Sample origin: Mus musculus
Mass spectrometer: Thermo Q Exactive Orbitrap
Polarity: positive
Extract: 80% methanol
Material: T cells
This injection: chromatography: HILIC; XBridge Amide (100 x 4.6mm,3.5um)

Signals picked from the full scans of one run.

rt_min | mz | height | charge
1.57 | 188.176 | 6.1e5 | -
1.57 | 184.181 | 8.6e4 | -
1.66 | 118.090 | 2.1e5 | -
1.66 | 132.086 | 1.6e5 | -
1.66 | 73.084 | 8.5e4 | -
1.66 | 118.072 | 3.6e4 | -
1.66 | 124.089 | 3.4e4 | -
1.66 | 127.058 | 2.8e4 | -
1.68 | 91.058 | 7.4e4 | -
1.68 | 132.123 | 6.5e4 | -
1.68 | 142.122 | 5.9e4 | -
1.68 | 182.117 | 3.5e4 | -
1.71 | 118.082 | 1.9e5 | -
1.71 | 197.092 | 5.1e4 | -
1.71 | 98.060 | 4.0e4 | -
1.71 | 162.091 | 3.0e4 | -
1.74 | 137.058 | 3.3e4 | -
1.77 | 82.053 | 4.5e5 | -
1.77 | 97.040 | 2.7e5 | -
1.77 | 185.092 | 1.2e5 | -
1.77 | 84.044 | 7.2e4 | -
1.77 | 180.159 | 5.2e4 | -
1.80 | 138.066 | 1.1e5 | -
1.80 | 163.133 | 8.9e4 | -
1.80 | 86.099 | 3.3e4 | -
1.80 | 249.123 | 2.9e4 | -
1.83 | 70.065 | 4.8e5 | -
1.83 | 133.099 | 3.1e5 | -
1.83 | 132.120 | 1.9e5 | -
1.83 | 86.060 | 1.6e5 | -
1.83 | 95.024 | 9.0e4 | -
1.83 | 191.081 | 6.1e4 | -
1.83 | 133.110 | 4.9e4 | -
1.83 | 121.069 | 4.0e4 | -
1.83 | 132.073 | 3.4e4 | -
1.83 | 168.102 | 3.1e4 | -
1.85 | 115.087 | 4.8e5 | -
1.85 | 127.087 | 1.7e5 | -
1.85 | 140.070 | 3.6e4 | -
1.88 | 202.155 | 5.7e5 | -
1.88 | 145.134 | 1.9e5 | -
1.88 | 188.139 | 1.4e5 | -
1.88 | 151.123 | 1.3e5 | -
1.88 | 152.118 | 1.2e5 | -
1.88 | 157.133 | 1.1e5 | -
1.88 | 132.143 | 9.0e4 | -
1.88 | 136.087 | 7.6e4 | -
1.88 | 186.124 | 6.5e4 | -
1.88 | 195.076 | 5.2e4 | -
1.88 | 180.149 | 5.1e4 | -
1.88 | 193.170 | 4.4e4 | -
1.88 | 164.082 | 4.4e4 | -
1.88 | 183.076 | 4.3e4 | -
1.88 | 150.102 | 3.8e4 | -
1.88 | 229.118 | 3.1e4 | -
1.91 | 128.082 | 1.8e5 | -
1.91 | 140.081 | 8.7e4 | -
1.91 | 167.081 | 7.2e4 | -
1.91 | 236.139 | 6.8e4 | -
1.91 | 214.155 | 5.0e4 | -
1.91 | 223.155 | 4.2e4 | -
1.91 | 147.055 | 4.1e4 | -
1.91 | 200.107 | 4.0e4 | -
1.91 | 194.129 | 3.5e4 | -
1.91 | 173.074 | 3.4e4 | -
1.94 | 103.123 | 2.5e5 | -
1.94 | 131.129 | 1.9e5 | -
1.94 | 133.107 | 1.8e5 | -
1.94 | 162.076 | 1.3e5 | -
1.94 | 161.107 | 1.1e5 | -
1.94 | 245.128 | 8.6e4 | -
1.94 | 113.107 | 8.1e4 | -
1.94 | 178.134 | 5.8e4 | -
1.94 | 114.055 | 5.7e4 | -
1.94 | 186.128 | 4.5e4 | -
1.94 | 154.159 | 4.4e4 | -
1.94 | 172.075 | 4.2e4 | -
1.94 | 188.107 | 3.3e4 | -
1.94 | 165.066 | 3.3e4 | -
1.94 | 245.149 | 3.2e4 | -
1.97 | 89.071 | 6.6e5 | -
1.97 | 226.118 | 2.5e5 | 1
1.97 | 138.102 | 2.1e5 | -
1.97 | 153.102 | 2.1e5 | -
1.97 | 144.102 | 1.7e5 | -
1.97 | 170.129 | 1.6e5 | -
1.97 | 113.071 | 1.5e5 | -
1.97 | 198.123 | 1.2e5 | -
1.97 | 154.097 | 1.1e5 | -
1.97 | 132.113 | 9.9e4 | -
1.97 | 196.163 | 8.4e4 | -
1.97 | 193.133 | 8.1e4 | -
1.97 | 212.118 | 7.5e4 | -
1.97 | 122.064 | 6.6e4 | -
1.97 | 112.112 | 5.8e4 | -
1.97 | 224.139 | 5.7e4 | -
1.97 | 152.082 | 5.4e4 | -
1.97 | 146.092 | 4.9e4 | -
1.97 | 210.160 | 3.9e4 | -
1.97 | 138.128 | 3.9e4 | -
1.97 | 258.123 | 3.8e4 | -
1.97 | 209.165 | 3.6e4 | -
1.97 | 169.076 | 3.5e4 | -
1.97 | 162.103 | 3.4e4 | -
1.97 | 187.086 | 3.4e4 | -
1.97 | 132.045 | 3.0e4 | -
1.99 | 199.108 | 3.1e5 | -
1.99 | 118.082 | 1.7e5 | -
1.99 | 209.092 | 1.5e5 | -
1.99 | 176.103 | 9.3e4 | -
1.99 | 114.893 | 9.0e4 | -
1.99 | 212.139 | 8.8e4 | -
1.99 | 190.118 | 7.9e4 | -
1.99 | 285.192 | 4.2e4 | -
1.99 | 222.123 | 3.7e4 | -
1.99 | 159.076 | 3.2e4 | -
1.99 | 138.055 | 2.9e4 | -
1.99 | 229.133 | 2.9e4 | -
2.02 | 139.094 | 4.3e4 | -
2.02 | 307.176 | 2.9e4 | -
2.05 | 228.123 | 3.6e4 | -
2.05 | 133.079 | 3.2e4 | -
2.05 | 150.091 | 3.2e4 | -
2.05 | 216.134 | 3.0e4 | -
2.05 | 158.154 | 2.9e4 | -
2.08 | 178.024 | 2.8e4 | -
2.08 | 156.113 | 2.8e4 | -
2.11 | 132.097 | 6.7e5 | -
2.11 | 142.086 | 4.7e4 | -
2.11 | 236.915 | 4.2e4 | -
2.11 | 154.061 | 3.6e4 | -
2.11 | 174.102 | 3.5e4 | -
2.11 | 202.108 | 3.2e4 | -
2.13 | 104.107 | 4.3e5 | -
2.13 | 205.170 | 1.9e5 | 1
2.13 | 132.092 | 1.3e5 | -
2.13 | 191.154 | 1.0e5 | -
2.13 | 156.042 | 7.6e4 | -
2.13 | 158.092 | 7.2e4 | -
2.13 | 342.180 | 5.8e4 | -
2.13 | 146.129 | 5.7e4 | -
2.13 | 193.145 | 5.3e4 | -
2.13 | 96.081 | 2.9e4 | -
2.13 | 260.179 | 2.8e4 | -
2.16 | 226.155 | 4.2e5 | -
2.16 | 207.185 | 3.5e4 | -
2.19 | 133.107 | 2.2e5 | -
2.19 | 129.066 | 1.6e5 | -
2.19 | 132.119 | 1.6e5 | -
2.19 | 214.134 | 9.2e4 | -
2.19 | 202.122 | 4.3e4 | -
2.19 | 180.987 | 3.5e4 | -
2.19 | 118.102 | 3.2e4 | -
2.19 | 315.238 | 3.1e4 | -
2.19 | 105.070 | 3.0e4 | -
2.22 | 244.786 | 4.3e4 | -
2.22 | 133.110 | 3.5e4 | -
2.22 | 121.069 | 3.1e4 | -
2.24 | 132.083 | 9.1e4 | -
2.24 | 207.087 | 7.0e4 | -
2.24 | 172.851 | 4.1e4 | -
2.27 | 89.107 | 7.4e5 | -
2.27 | 259.176 | 2.0e5 | -
2.27 | 198.160 | 8.1e4 | -
2.27 | 252.109 | 7.3e4 | -
2.27 | 229.100 | 6.7e4 | -
2.27 | 228.113 | 5.9e4 | -
2.27 | 144.149 | 5.7e4 | -
2.27 | 227.158 | 5.2e4 | -
2.27 | 246.098 | 4.7e4 | -
2.27 | 293.160 | 3.3e4 | -
2.27 | 187.152 | 3.2e4 | -
2.27 | 136.112 | 3.0e4 | -
2.30 | 228.134 | 8.9e4 | -
2.30 | 150.076 | 7.0e4 | -
2.30 | 186.828 | 4.0e4 | -
2.30 | 215.102 | 3.8e4 | -
2.30 | 60.056 | 3.6e4 | -
2.30 | 336.192 | 3.1e4 | -
2.33 | 268.165 | 3.8e4 | -
2.33 | 228.813 | 3.0e4 | -
2.36 | 160.097 | 3.8e4 | -
2.38 | 230.149 | 4.3e4 | -
2.38 | 194.129 | 3.0e4 | -
2.41 | 212.103 | 2.6e5 | -
2.41 | 209.103 | 1.4e5 | -
2.41 | 132.080 | 7.7e4 | -
2.41 | 272.150 | 6.5e4 | -
2.41 | 180.076 | 4.9e4 | -
2.41 | 254.160 | 4.6e4 | -
2.41 | 133.079 | 4.0e4 | -
2.41 | 168.123 | 3.9e4 | -
2.41 | 200.111 | 3.2e4 | -
2.41 | 168.095 | 3.1e4 | -
2.41 | 178.024 | 3.1e4 | -
2.41 | 75.031 | 3.0e4 | -
2.41 | 318.719 | 2.9e4 | -
2.44 | 118.082 | 1.4e5 | -
2.44 | 289.186 | 9.3e4 | -
2.44 | 244.119 | 4.9e4 | -
